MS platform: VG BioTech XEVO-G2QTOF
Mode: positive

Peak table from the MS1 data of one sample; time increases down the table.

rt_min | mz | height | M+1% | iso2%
13.11 | 182.964 | 4.9e2 | - | -
13.11 | 200.995 | 3.4e2 | - | -
13.12 | 182.960 | 2.8e2 | - | -
13.12 | 159.973 | 5.1e2 | - | -
13.12 | 156.966 | 3.7e2 | - | -
13.12 | 143.961 | 4.1e2 | - | -
13.13 | 236.941 | 2.7e2 | - | -
13.13 | 258.888 | 5.9e2 | - | -
13.14 | 156.966 | 4.7e2 | - | -
13.14 | 145.928 | 2.9e2 | - | -
13.15 | 158.003 | 4.5e2 | - | -
13.15 | 176.974 | 2.7e2 | - | -
13.15 | 287.891 | 2.8e2 | - | -
13.15 | 109.022 | 3.3e2 | - | -
13.15 | 287.887 | 2.7e2 | - | -
13.16 | 110.524 | 3.4e2 | - | -
13.16 | 200.995 | 3.5e2 | - | -
13.16 | 171.147 | 3.2e2 | - | -
13.16 | 182.962 | 4.4e2 | - | -
13.16 | 171.989 | 2.6e2 | - | -
13.18 | 110.520 | 3.8e2 | - | -
13.18 | 158.004 | 2.9e2 | - | -
13.19 | 143.959 | 3.5e2 | - | -
13.19 | 184.984 | 3.8e2 | - | -
13.20 | 182.963 | 4.6e2 | - | -
13.21 | 154.966 | 3.0e2 | - | -
13.21 | 199.989 | 2.8e2 | - | -
13.21 | 145.930 | 3.7e2 | - | -
13.22 | 258.886 | 4.2e2 | - | -
13.22 | 184.987 | 4.2e2 | - | -
13.23 | 258.888 | 3.3e2 | - | -
13.23 | 158.003 | 3.9e2 | - | -
13.23 | 111.023 | 4.6e2 | - | -
13.23 | 200.995 | 3.1e2 | - | -
13.24 | 142.961 | 6.3e2 | - | -
13.24 | 112.020 | 2.8e2 | - | -
13.25 | 139.964 | 5.6e2 | - | -
13.25 | 184.989 | 3.7e2 | - | -
13.25 | 193.930 | 3.0e2 | - | -
13.25 | 258.889 | 2.8e2 | - | -
13.26 | 184.986 | 3.3e2 | - | -
13.27 | 128.952 | 4.9e2 | - | -
13.27 | 154.996 | 2.9e2 | - | -
13.29 | 112.018 | 4.1e2 | - | -
13.29 | 142.959 | 3.5e2 | - | -
13.30 | 154.967 | 3.9e2 | 20 | -
13.31 | 156.967 | 2.8e2 | - | -
13.31 | 258.888 | 3.2e2 | - | -
13.31 | 117.937 | 2.9e2 | - | -
13.32 | 142.962 | 4.8e2 | - | -
13.32 | 163.939 | 3.0e2 | - | -
13.33 | 184.983 | 2.7e2 | - | -
13.34 | 128.949 | 4.5e2 | - | -
13.34 | 182.962 | 3.9e2 | - | -
13.34 | 145.931 | 2.8e2 | - | -
13.34 | 258.885 | 2.7e2 | - | -
13.34 | 111.018 | 3.4e2 | - | -
13.34 | 142.960 | 4.4e2 | - | -
13.34 | 154.991 | 4.1e2 | - | -
13.35 | 258.890 | 3.5e2 | - | -
13.35 | 130.964 | 5.7e2 | - | -
13.36 | 184.985 | 3.5e2 | - | -
13.36 | 176.972 | 3.4e2 | - | -
13.36 | 154.967 | 3.4e2 | - | -
13.37 | 158.003 | 2.7e2 | - | -
13.37 | 182.959 | 2.7e2 | - | -
13.37 | 142.960 | 4.2e2 | - | -
13.39 | 143.961 | 4.8e2 | - | -
13.40 | 142.962 | 4.7e2 | - | -
13.40 | 139.966 | 3.7e2 | - | -
13.41 | 145.929 | 3.5e2 | - | -
13.41 | 184.986 | 3.4e2 | - | -
13.42 | 176.972 | 2.9e2 | - | -
13.42 | 182.962 | 4.5e2 | - | -
13.43 | 118.940 | 3.1e2 | - | -
13.44 | 193.931 | 3.0e2 | - | -
13.44 | 135.947 | 4.8e2 | - | -
13.44 | 139.963 | 4.3e2 | - | -
13.45 | 110.019 | 4.2e2 | - | -
13.45 | 145.930 | 2.9e2 | - | -
13.45 | 158.004 | 3.7e2 | - | -
13.45 | 176.973 | 2.8e2 | - | -
13.46 | 143.960 | 4.9e2 | - | -
13.47 | 145.931 | 2.8e2 | - | -
13.47 | 186.963 | 3.1e2 | - | -
13.47 | 163.941 | 3.6e2 | - | -
13.48 | 182.963 | 3.5e2 | - | -
13.48 | 130.966 | 6.0e2 | - | -
13.49 | 117.935 | 3.3e2 | - | -
13.50 | 176.976 | 2.9e2 | - | -
13.51 | 163.940 | 3.2e2 | - | -
13.52 | 143.963 | 3.1e2 | - | -
13.52 | 184.986 | 2.8e2 | - | -
13.53 | 176.973 | 2.9e2 | - | -
13.54 | 145.929 | 3.0e2 | - | -
13.56 | 182.960 | 3.2e2 | - | -
13.56 | 139.965 | 3.6e2 | - | -
13.56 | 143.962 | 3.9e2 | - | -
13.57 | 135.944 | 4.4e2 | - | -
13.57 | 163.940 | 4.3e2 | - | -
